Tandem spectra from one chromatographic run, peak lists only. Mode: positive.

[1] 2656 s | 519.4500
strong (over 10%) | 364.395, 365.395, 406.395, 407.393, 501.597, 504.537
weak (up to 10%) | 363.391, 405.378, 445.450, 446.682, 447.544, 500.933, 502.486, 503.470

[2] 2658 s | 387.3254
strong (over 10%) | 201.121, 217.221, 219.153, 243.166, 331.179, 369.315, 370.377
weak (up to 10%) | 149.156, 173.118, 177.210, 187.234, 202.016, 203.192, 245.216, 255.146, 261.284, 285.330, 295.302, 313.312, 329.342, 351.361, 368.455

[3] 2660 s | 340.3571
strong (over 10%) | 267.282, 268.251, 322.304, 323.343
weak (up to 10%) | 97.130, 109.124, 111.145, 112.117, 123.114, 124.153, 137.134, 138.059, 152.167, 153.069, 183.176, 248.284, 250.288, 269.146, 280.246, 282.203, 296.300, 305.350

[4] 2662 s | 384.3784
strong (over 10%) | 310.310, 323.330, 366.372, 384.383
weak (up to 10%) | 97.101, 184.170, 198.185, 212.200, 226.216, 240.231, 254.247, 282.314

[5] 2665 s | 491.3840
strong (over 10%) | 431.387, 435.419, 473.530, 474.492
weak (up to 10%) | 151.133, 191.179, 207.216, 375.423, 379.262, 403.347, 415.175, 416.919, 419.310, 433.498, 434.415, 445.542, 447.313, 455.510, 459.488, 463.525, 472.519, 483.131

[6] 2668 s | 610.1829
strong (over 10%) | 149.045, 221.084, 239.094, 281.051, 285.009, 299.061, 355.069, 400.984, 415.036
weak (up to 10%) | 167.055, 225.042, 266.999, 344.976, 418.995

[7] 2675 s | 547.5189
strong (over 10%) | 210.138, 227.167, 529.572, 530.549
weak (up to 10%) | 210.924, 341.289, 487.490, 512.604, 531.475

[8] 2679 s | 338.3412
strong (over 10%) | 212.252, 226.224, 240.256, 268.299, 303.369, 321.357
weak (up to 10%) | 95.126, 111.133, 156.191, 170.185, 207.243, 219.236, 278.342, 296.346, 322.354

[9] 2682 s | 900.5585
strong (over 10%) | 287.031, 644.639, 715.716, 814.096, 815.518, 842.636, 883.070, 884.049, 900.557
weak (up to 10%) | 309.285, 497.327, 688.645, 704.975, 769.513, 780.824, 783.711, 799.755, 809.523, 840.885, 841.652, 856.897, 882.156

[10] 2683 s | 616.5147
strong (over 10%) | 141.141, 359.179, 475.484, 476.490, 486.658, 529.675, 556.684, 557.574, 558.626, 559.633, 560.572, 572.235, 581.510, 597.898, 598.690, 599.510, 607.693
weak (up to 10%) | 331.191, 360.275, 481.672, 533.931, 580.285

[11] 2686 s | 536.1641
strong (over 10%) | 149.045, 167.055, 221.084, 281.051, 299.061, 344.975, 359.028, 415.036
weak (up to 10%) | 104.107, 147.065, 184.073, 223.063, 225.042, 239.094, 326.965, 341.017, 355.069, 503.105

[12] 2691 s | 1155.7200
strong (over 10%) | 314.227, 463.320, 561.447, 599.829, 722.584, 843.695, 844.844, 860.420, 866.955, 905.802, 910.776, 924.094, 928.452, 945.902, 979.960, 1009.567, 1019.545, 1068.851, 1111.728, 1119.564, 1120.203, 1137.824

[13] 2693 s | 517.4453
strong (over 10%) | 363.373, 405.370, 502.486
weak (up to 10%) | 445.440, 499.464

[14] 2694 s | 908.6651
strong (over 10%) | 227.206, 255.211, 891.744
weak (up to 10%) | 387.436, 431.214, 487.480, 515.470, 531.448, 559.514, 646.718, 648.601, 890.943

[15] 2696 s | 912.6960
strong (over 10%) | 227.196, 255.232, 895.864
weak (up to 10%) | 271.246, 299.283, 359.383, 387.302, 509.320, 511.310, 827.744, 894.844

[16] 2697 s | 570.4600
strong (over 10%) | 123.117, 124.120, 312.297, 368.352, 369.355, 370.358, 570.461
weak (up to 10%) | 102.091, 311.294, 313.300, 328.320, 329.324, 395.371, 396.374

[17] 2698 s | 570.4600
strong (over 10%) | 368.429, 369.409, 370.388
weak (up to 10%) | 311.304, 312.341, 328.367, 329.380, 395.438, 451.522

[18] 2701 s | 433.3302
strong (over 10%) | 85.088, 99.089, 127.062, 141.085, 275.095, 289.099, 293.170, 307.217, 320.971, 322.915, 415.384
weak (up to 10%) | 149.129, 167.064, 319.044, 335.345, 345.276, 349.406, 363.389, 373.369, 375.403, 377.289, 416.363

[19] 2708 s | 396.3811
strong (over 10%) | 268.322, 338.375, 378.420, 379.416
weak (up to 10%) | 111.100, 129.075, 298.347, 322.381, 340.348, 360.433, 364.376, 368.437

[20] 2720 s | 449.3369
strong (over 10%) | 393.325, 431.428
weak (up to 10%) | 109.131, 123.065, 137.084, 151.112, 179.156, 191.218, 221.237, 249.290, 305.346, 309.339, 319.299, 337.382, 361.316, 375.402, 385.335, 391.389, 403.391, 417.442, 432.401, 433.191

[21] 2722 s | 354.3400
strong (over 10%) | 295.254, 296.278, 322.314
weak (up to 10%) | 267.003, 277.274, 284.338, 297.163, 304.347, 309.382, 312.342, 336.225, 337.263

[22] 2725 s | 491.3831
strong (over 10%) | 431.341, 433.379, 473.524, 474.410
weak (up to 10%) | 123.124, 125.085, 165.085, 179.161, 329.267, 403.244, 415.395, 429.422, 434.419, 435.308, 447.455, 449.475, 455.502, 459.505, 461.545, 462.567, 472.797, 483.106

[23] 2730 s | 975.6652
strong (over 10%) | 691.457, 760.165, 789.528, 793.025, 835.957, 847.745, 855.548, 856.621, 864.753, 870.658, 872.811, 888.798, 890.541, 891.671, 915.793, 916.509, 929.702, 932.879, 940.792, 944.023, 957.617, 958.634

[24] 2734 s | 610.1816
strong (over 10%) | 149.044, 221.083, 239.094, 281.050, 285.009, 299.061, 355.069, 400.984, 415.035
weak (up to 10%) | 167.055, 225.042, 227.200, 255.231, 266.998, 283.262, 344.975, 418.994, 489.053

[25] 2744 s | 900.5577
strong (over 10%) | 219.225, 281.262, 314.377, 478.355, 715.818, 722.437, 750.570, 753.192, 755.654, 780.702, 795.979, 801.324, 813.580, 814.552, 815.602, 840.206, 842.617, 844.547, 865.724, 870.739, 882.631, 883.685

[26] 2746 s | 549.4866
strong (over 10%) | 265.307, 489.422, 493.306, 531.506
weak (up to 10%) | 135.026, 211.187, 237.155, 239.237, 247.227, 293.227, 321.318, 475.533, 491.547, 494.272, 503.426, 513.566, 530.884, 532.435, 540.837, 541.547

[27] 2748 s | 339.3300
strong (over 10%) | 303.372, 321.360, 322.374
weak (up to 10%) | 95.128, 139.129, 247.283, 255.169, 265.282, 267.334, 279.296, 283.295, 293.355, 304.375

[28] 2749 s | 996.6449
strong (over 10%) | 320.119, 492.666, 622.338, 668.570, 684.643, 713.047, 733.572, 764.807, 768.730, 815.723, 816.836, 831.552, 834.710, 896.866, 909.565, 911.438, 922.875, 924.969, 978.025, 978.868, 979.944
weak (up to 10%) | 904.318

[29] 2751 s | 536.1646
strong (over 10%) | 149.044, 167.055, 221.084, 281.051, 299.061, 344.975, 359.028, 415.035
weak (up to 10%) | 104.107, 147.065, 184.073, 223.063, 225.042, 239.094, 326.965, 341.017, 355.069, 503.106

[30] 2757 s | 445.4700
strong (over 10%) | 132.073, 314.318, 427.353, 429.102
weak (up to 10%) | 139.158, 289.147, 307.153, 315.120, 387.323, 389.233, 428.491

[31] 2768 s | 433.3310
strong (over 10%) | 99.119, 127.117, 141.126, 149.027, 275.138, 289.145, 293.227, 307.145, 320.942, 322.964, 415.436
weak (up to 10%) | 177.103, 195.124, 209.011, 211.020, 311.323, 318.988, 373.414, 397.421, 416.321

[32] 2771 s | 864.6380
strong (over 10%) | 227.221, 255.265, 463.308, 509.315, 846.819, 847.726
weak (up to 10%) | 487.387, 515.450, 805.723

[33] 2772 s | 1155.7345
strong (over 10%) | 267.830, 461.349, 571.395, 613.756, 673.728, 690.350, 745.613, 797.262, 887.216, 896.775, 947.899, 971.859, 994.367, 1020.145, 1035.648, 1068.779, 1095.565, 1111.714, 1126.915, 1127.889, 1137.867, 1139.146

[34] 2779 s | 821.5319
strong (over 10%) | 120.965, 184.073, 199.169, 227.199, 255.230, 309.277, 311.235, 339.288, 385.273
weak (up to 10%) | 95.085, 109.101, 129.053, 133.086, 136.098, 213.164, 293.225, 418.361, 435.233, 483.245, 515.607, 638.480, 821.526

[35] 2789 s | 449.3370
strong (over 10%) | 391.362, 431.444
weak (up to 10%) | 109.062, 123.068, 151.155, 165.187, 179.138, 193.129, 265.188, 305.349, 309.291, 335.371, 373.408, 375.461, 389.440, 393.355, 405.465, 407.392, 417.460, 421.519, 432.402, 433.211

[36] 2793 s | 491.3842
strong (over 10%) | 431.462, 455.482, 473.461
weak (up to 10%) | 123.128, 151.107, 165.134, 179.220, 271.233, 323.358, 341.367, 363.419, 389.749, 403.321, 415.429, 433.386, 434.530, 435.420, 445.516, 459.507, 461.688, 474.399, 482.876

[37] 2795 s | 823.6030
strong (over 10%) | 284.204, 340.349, 402.238, 567.450, 623.595, 705.701, 723.711
weak (up to 10%) | 202.084, 283.274, 422.496, 540.572, 583.555, 624.521, 649.637, 764.723, 805.749

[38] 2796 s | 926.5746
strong (over 10%) | 283.315, 286.999, 589.282, 624.446, 642.324, 663.683, 666.790, 750.710, 784.700, 809.966, 825.773, 841.749, 846.555, 866.489, 868.778, 881.867, 890.893, 891.594, 908.783, 909.732
weak (up to 10%) | 665.696, 776.948

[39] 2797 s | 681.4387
strong (over 10%) | 184.073, 185.077, 227.200, 363.171, 556.468, 557.472
weak (up to 10%) | 109.101, 126.117, 146.980, 172.885, 181.084, 200.220, 229.807, 238.958, 307.108, 308.721, 309.284, 470.696, 489.580, 646.993, 674.018

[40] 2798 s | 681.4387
strong (over 10%) | 184.124, 227.257, 309.299, 323.333, 419.465, 449.487, 475.500, 477.444, 540.704, 556.602, 557.645, 569.531, 593.607, 621.550, 622.599, 623.500, 625.495, 638.728, 662.857, 663.590, 664.737, 673.308

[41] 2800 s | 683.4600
strong (over 10%) | 132.138, 314.342, 370.403, 552.606
weak (up to 10%) | 106.003, 123.116, 184.073, 200.809, 283.264, 311.294, 346.294, 403.730, 558.481, 603.811, 617.448, 665.359

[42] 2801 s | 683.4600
strong (over 10%) | 552.728, 623.537, 624.764, 625.547, 639.466, 664.861, 665.707, 666.625
weak (up to 10%) | 313.291, 325.371, 429.221, 465.533, 503.603, 558.687, 585.653, 589.601, 607.591, 609.657, 618.600, 627.568, 637.628, 649.747

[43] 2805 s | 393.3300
strong (over 10%) | 267.281, 281.256, 295.253, 309.319, 375.397
weak (up to 10%) | 137.125, 151.133, 165.136, 183.139, 197.161, 207.211, 221.220, 225.186, 239.169, 249.258, 253.248, 263.281, 291.362, 323.339, 337.383, 347.394, 376.300

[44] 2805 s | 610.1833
strong (over 10%) | 149.045, 167.055, 221.084, 239.094, 266.999, 281.051, 285.009, 299.061, 344.976, 355.069, 400.984, 418.995
weak (up to 10%) | 147.065, 184.073, 225.042, 227.200, 268.978, 283.262, 326.965, 339.038, 359.028, 415.036

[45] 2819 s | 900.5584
strong (over 10%) | 133.086, 184.073, 281.247, 309.278
weak (up to 10%) | 160.157, 218.745, 270.118, 306.005, 391.302, 417.679, 537.153, 776.472, 848.515

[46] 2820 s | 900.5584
strong (over 10%) | 281.207, 293.334, 309.219, 589.670, 623.622, 650.709, 697.295, 715.881, 751.565, 780.648, 787.639, 798.691, 813.840, 815.665, 826.748, 840.680, 842.689, 864.895, 868.954, 882.894, 883.951, 892.261

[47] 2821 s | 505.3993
strong (over 10%) | 407.371, 445.431, 469.470, 487.430, 496.892
weak (up to 10%) | 281.149, 283.114, 321.372, 375.400, 377.446, 379.398, 389.443, 405.467, 406.465, 417.322, 431.396, 447.475, 448.426, 449.458, 459.525, 473.549, 488.408

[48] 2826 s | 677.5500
strong (over 10%) | 184.073, 185.077, 186.077
weak (up to 10%) | 125.000

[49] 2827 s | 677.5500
strong (over 10%) | 184.036, 185.013, 186.035, 659.673
weak (up to 10%) | 658.956

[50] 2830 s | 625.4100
strong (over 10%) | 515.474, 517.449, 533.398, 607.467
weak (up to 10%) | 201.095, 215.127, 233.197, 251.173, 269.159, 341.123, 387.292, 393.399, 411.365, 503.515, 568.707, 569.552, 608.478

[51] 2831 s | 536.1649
strong (over 10%) | 149.045, 167.055, 221.084, 281.051, 299.061, 344.975, 359.028, 415.036
weak (up to 10%) | 104.107, 147.065, 223.063, 225.042, 239.094, 326.965, 341.017, 355.069

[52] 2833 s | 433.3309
strong (over 10%) | 98.984, 149.023, 149.059, 208.953, 210.949
weak (up to 10%) | 95.085, 97.101, 109.101, 121.101, 123.117, 137.132, 150.062, 212.945, 415.396

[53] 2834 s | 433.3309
strong (over 10%) | 85.060, 99.082, 127.091, 141.055, 148.965, 275.090, 289.146, 293.238, 307.160, 318.908, 320.894, 322.919
weak (up to 10%) | 191.193, 209.031, 210.933, 315.390, 321.960, 375.439, 377.408, 397.363, 414.832, 416.416

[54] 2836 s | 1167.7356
strong (over 10%) | 349.290, 562.450, 605.277, 713.679, 814.798, 859.107, 879.778, 931.839, 977.703, 980.583, 981.773, 983.280, 989.631, 1031.473, 1076.844, 1093.828, 1108.190, 1130.779, 1132.368, 1141.015, 1150.000, 1150.973

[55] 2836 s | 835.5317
strong (over 10%) | 146.981, 184.073, 185.076, 207.998, 652.498, 652.588, 748.493
weak (up to 10%) | 106.888, 149.045, 155.009, 239.093, 299.056, 355.069, 357.064, 358.067, 475.212, 479.189, 514.455, 567.424, 650.519, 691.425, 776.592

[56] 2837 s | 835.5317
strong (over 10%) | 355.107, 356.232, 357.148, 358.213, 475.335, 479.287, 497.391, 523.456, 649.693, 650.693, 652.675, 697.766, 699.710, 747.963, 748.735, 750.772, 773.190, 775.644, 776.723, 777.669, 817.708, 818.674

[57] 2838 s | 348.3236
strong (over 10%) | 123.090, 222.180, 264.249, 292.265, 306.228, 313.315, 316.365, 330.349, 331.206
weak (up to 10%) | 217.006, 234.951, 237.150, 263.204, 267.159, 273.210, 284.229, 285.210, 288.159, 295.264, 303.331, 312.353, 340.365

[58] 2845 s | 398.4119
strong (over 10%) | 299.158, 352.370, 368.390, 380.415, 381.339
weak (up to 10%) | 199.123, 297.342, 298.273, 320.374, 338.351, 339.356, 342.351, 345.662, 362.337, 363.366, 366.422, 367.455, 370.389

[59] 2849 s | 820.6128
strong (over 10%) | 227.229, 255.285, 802.746, 803.787
weak (up to 10%) | 228.002, 433.409, 481.481, 482.338, 487.508, 515.510, 635.682, 652.592, 733.616, 761.723, 777.755, 802.128

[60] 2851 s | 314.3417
strong (over 10%) | 296.345
weak (up to 10%) | 297.158

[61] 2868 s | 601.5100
strong (over 10%) | 313.306, 314.305, 315.300, 583.602
weak (up to 10%) | 203.248, 227.148, 269.339, 270.251, 271.306, 316.057, 344.339, 345.403, 470.460, 545.544, 584.544

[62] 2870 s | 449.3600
strong (over 10%) | 85.092, 141.100, 142.107, 289.220, 290.182, 291.153, 307.251, 308.193, 309.253, 391.448, 413.446, 431.458
weak (up to 10%) | 99.110, 100.046, 109.090, 123.065, 151.099, 165.191, 389.470, 393.422, 407.494, 432.496

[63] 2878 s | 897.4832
strong (over 10%) | 299.000, 343.213, 637.575, 655.653, 879.716
weak (up to 10%) | 313.271, 399.233, 431.203, 479.300, 567.337, 585.379, 593.233, 599.623, 611.318, 641.408, 753.554

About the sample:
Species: Homo sapiens
MS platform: LTQ Orbitrap Velos
Method: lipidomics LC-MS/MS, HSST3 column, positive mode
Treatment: icMERS-CoV infection
Material: primary lung fibroblasts
Time: 36 h
Dataset: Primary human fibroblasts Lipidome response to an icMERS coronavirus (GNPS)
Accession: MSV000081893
